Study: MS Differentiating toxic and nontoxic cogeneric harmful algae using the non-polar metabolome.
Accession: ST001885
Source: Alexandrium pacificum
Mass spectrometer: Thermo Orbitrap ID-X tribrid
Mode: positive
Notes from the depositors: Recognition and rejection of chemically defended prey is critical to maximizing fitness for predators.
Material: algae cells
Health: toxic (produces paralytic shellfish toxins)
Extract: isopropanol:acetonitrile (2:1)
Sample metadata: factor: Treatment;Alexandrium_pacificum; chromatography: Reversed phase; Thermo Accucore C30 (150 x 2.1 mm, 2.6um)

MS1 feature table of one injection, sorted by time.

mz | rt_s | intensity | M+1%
838.547 | 139 | 4.6e6 | 49
398.399 | 139 | 1.5e6 | -
427.303 | 139 | 1.5e6 | -
628.500 | 139 | 1.3e6 | -
640.515 | 139 | 1.2e6 | -
614.499 | 139 | 1.1e6 | -
654.531 | 139 | 1.0e6 | -
672.526 | 139 | 9.9e5 | -
642.531 | 139 | 7.9e5 | -
581.402 | 139 | 7.6e5 | -
620.393 | 139 | 6.8e5 | -
458.384 | 140 | 1.7e6 | 32
537.376 | 140 | 1.2e6 | -
629.347 | 140 | 7.7e5 | -
887.480 | 140 | 6.9e5 | -
624.447 | 141 | 3.9e6 | 43
908.540 | 141 | 2.0e6 | 48
542.478 | 141 | 1.5e6 | -
584.473 | 141 | 1.3e6 | -
556.494 | 141 | 1.2e6 | -
638.536 | 141 | 8.5e5 | -
572.489 | 141 | 8.3e5 | -
566.514 | 141 | 7.2e5 | -
612.556 | 141 | 6.8e5 | -
421.368 | 141 | 1.4e6 | -
514.447 | 141 | 1.3e6 | 30
728.510 | 141 | 1.3e6 | 46
612.520 | 141 | 1.2e6 | 53
624.520 | 141 | 1.0e6 | -
656.546 | 141 | 9.3e5 | -
880.613 | 141 | 8.9e5 | 81
600.520 | 141 | 7.4e5 | -
802.589 | 141 | 7.4e5 | -
584.489 | 142 | 1.4e6 | 42
540.447 | 142 | 1.4e6 | -
910.640 | 142 | 7.7e5 | -
598.541 | 142 | 7.7e5 | -
912.620 | 142 | 5.2e6 | 57
468.441 | 142 | 3.1e6 | -
510.488 | 142 | 3.0e6 | 26
758.563 | 142 | 1.8e6 | 25
496.421 | 142 | 1.6e6 | -
538.483 | 142 | 1.4e6 | 35
626.536 | 142 | 1.1e6 | 31
966.703 | 142 | 1.0e6 | -
836.587 | 142 | 7.2e5 | -
423.383 | 143 | 4.1e6 | 34
714.536 | 143 | 2.7e6 | 36
440.410 | 143 | 2.6e6 | 35
524.504 | 143 | 2.4e6 | -
828.605 | 143 | 1.4e6 | 41
748.407 | 143 | 1.1e6 | -
640.551 | 143 | 1.1e6 | 37
449.399 | 143 | 7.6e5 | -
792.561 | 143 | 7.1e5 | -
768.599 | 143 | 6.9e5 | -
670.510 | 143 | 2.2e6 | 31
381.336 | 143 | 2.1e6 | 36
924.620 | 143 | 1.6e6 | 71
495.441 | 143 | 8.8e5 | -
325.310 | 143 | 8.5e5 | -
668.473 | 143 | 7.5e5 | -
435.383 | 143 | 7.3e5 | -
563.428 | 143 | 7.3e5 | -
719.492 | 143 | 6.8e5 | -
453.394 | 144 | 3.2e6 | 33
411.347 | 144 | 2.3e6 | 32
519.402 | 144 | 1.2e6 | -
848.589 | 144 | 1.2e6 | 56
864.584 | 144 | 1.1e6 | 47
457.350 | 144 | 1.1e6 | -
561.413 | 144 | 1.1e6 | -
403.318 | 144 | 1.1e6 | -
477.392 | 144 | 1.0e6 | -
452.395 | 144 | 1.0e6 | -
533.381 | 144 | 8.9e5 | -
633.470 | 144 | 8.8e5 | 42
605.439 | 144 | 7.7e5 | -
690.533 | 144 | 4.5e6 | -
433.329 | 144 | 3.3e6 | 23
475.376 | 144 | 3.2e6 | 29
708.543 | 144 | 3.0e6 | -
353.266 | 144 | 2.5e6 | 26
850.498 | 144 | 2.0e6 | 43
331.284 | 144 | 2.0e6 | -
685.578 | 144 | 1.9e6 | -
703.588 | 144 | 1.8e6 | -
846.573 | 144 | 1.4e6 | 70
374.307 | 144 | 1.4e6 | -
489.392 | 144 | 1.3e6 | -
589.444 | 144 | 1.3e6 | -
559.433 | 144 | 1.2e6 | -
505.386 | 144 | 1.2e6 | -
815.527 | 144 | 1.2e6 | -
992.594 | 144 | 1.1e6 | 38
445.365 | 144 | 1.1e6 | -
531.402 | 144 | 1.0e6 | -
491.371 | 144 | 1.0e6 | -
533.255 | 144 | 9.9e5 | -
291.232 | 144 | 9.8e5 | -
591.423 | 144 | 8.8e5 | -
503.371 | 144 | 8.7e5 | -
591.460 | 144 | 8.3e5 | -
479.334 | 144 | 8.3e5 | -
844.521 | 144 | 8.0e5 | -
561.449 | 144 | 7.9e5 | -
511.436 | 144 | 7.3e5 | -
789.534 | 144 | 7.3e5 | -
619.455 | 144 | 7.1e5 | -
631.455 | 144 | 7.0e5 | -
674.463 | 145 | 4.6e6 | 56
626.484 | 145 | 2.9e6 | 36
679.418 | 145 | 2.7e6 | 45
784.578 | 145 | 1.9e6 | 31
631.439 | 145 | 1.8e6 | -
451.378 | 145 | 1.4e6 | -
575.428 | 145 | 1.4e6 | 29
547.433 | 145 | 1.4e6 | 29
713.511 | 145 | 1.3e6 | 65
313.274 | 145 | 1.3e6 | -
517.386 | 145 | 1.3e6 | -
545.418 | 145 | 1.3e6 | -
701.482 | 145 | 1.2e6 | -
846.536 | 145 | 1.2e6 | 39
447.345 | 145 | 1.2e6 | 35
406.329 | 145 | 1.1e6 | -
577.444 | 145 | 9.8e5 | -
340.394 | 145 | 9.7e5 | -
517.423 | 145 | 9.3e5 | -
473.360 | 145 | 9.0e5 | -
832.594 | 145 | 8.6e5 | 64
348.311 | 145 | 8.4e5 | -
669.549 | 145 | 7.8e5 | -
603.460 | 145 | 7.8e5 | -
529.423 | 145 | 7.6e5 | -
705.434 | 145 | 7.5e5 | -
417.334 | 145 | 7.4e5 | -
689.496 | 145 | 7.3e5 | -
560.437 | 145 | 7.3e5 | -
647.450 | 145 | 7.1e5 | -
587.413 | 146 | 1.8e6 | -
826.568 | 146 | 1.4e6 | 52
812.589 | 146 | 1.0e6 | 49
437.399 | 146 | 8.9e5 | -
660.424 | 146 | 8.0e5 | -
507.441 | 146 | 7.9e5 | -
493.425 | 146 | 7.2e5 | -
669.434 | 146 | 6.8e5 | -
822.534 | 146 | 5.0e6 | 55
395.352 | 146 | 2.9e6 | 21
408.308 | 146 | 2.8e6 | 26
918.609 | 146 | 2.7e6 | 68
582.458 | 146 | 2.2e6 | 34
717.545 | 146 | 2.0e6 | 63
654.437 | 146 | 1.6e6 | 38
572.395 | 146 | 1.2e6 | -
902.614 | 146 | 1.1e6 | 61
880.594 | 146 | 9.1e5 | 65
745.508 | 146 | 8.7e5 | -
712.589 | 146 | 8.0e5 | -
657.455 | 146 | 7.7e5 | -
659.392 | 146 | 7.6e5 | -
740.552 | 147 | 2.7e6 | 51
778.502 | 147 | 2.6e6 | 43
628.195 | 147 | 2.2e6 | 19
481.425 | 147 | 1.9e6 | -
228.196 | 147 | 1.7e6 | -
582.509 | 147 | 1.6e6 | -
798.573 | 147 | 1.3e6 | 48
533.418 | 147 | 1.2e6 | -
543.387 | 147 | 1.0e6 | -
412.379 | 147 | 1.0e6 | -
900.598 | 147 | 1.0e6 | -
730.600 | 147 | 9.8e5 | -
617.475 | 147 | 8.4e5 | -
670.562 | 147 | 7.5e5 | -
710.593 | 147 | 7.0e5 | -
578.409 | 147 | 5.1e6 | 35
498.452 | 147 | 3.8e6 | 28
583.364 | 147 | 3.3e6 | 26
608.473 | 147 | 2.4e6 | -
503.407 | 147 | 2.2e6 | 27
538.431 | 147 | 1.7e6 | -
425.363 | 147 | 1.5e6 | 29
818.578 | 147 | 1.4e6 | 45
960.633 | 147 | 1.3e6 | -
467.409 | 147 | 1.2e6 | 31
829.543 | 147 | 9.3e5 | 65
594.546 | 147 | 7.6e5 | 35
726.588 | 147 | 7.1e5 | -
338.342 | 148 | 9.1e5 | -
339.326 | 148 | 6.9e5 | -
696.526 | 148 | 3.0e6 | 36
714.494 | 148 | 1.8e6 | 49
681.434 | 148 | 1.6e6 | 46
719.450 | 148 | 1.3e6 | 57
676.478 | 149 | 4.1e6 | 44
664.479 | 149 | 2.9e6 | 38
526.483 | 149 | 2.7e6 | 35
704.510 | 149 | 2.7e6 | 39
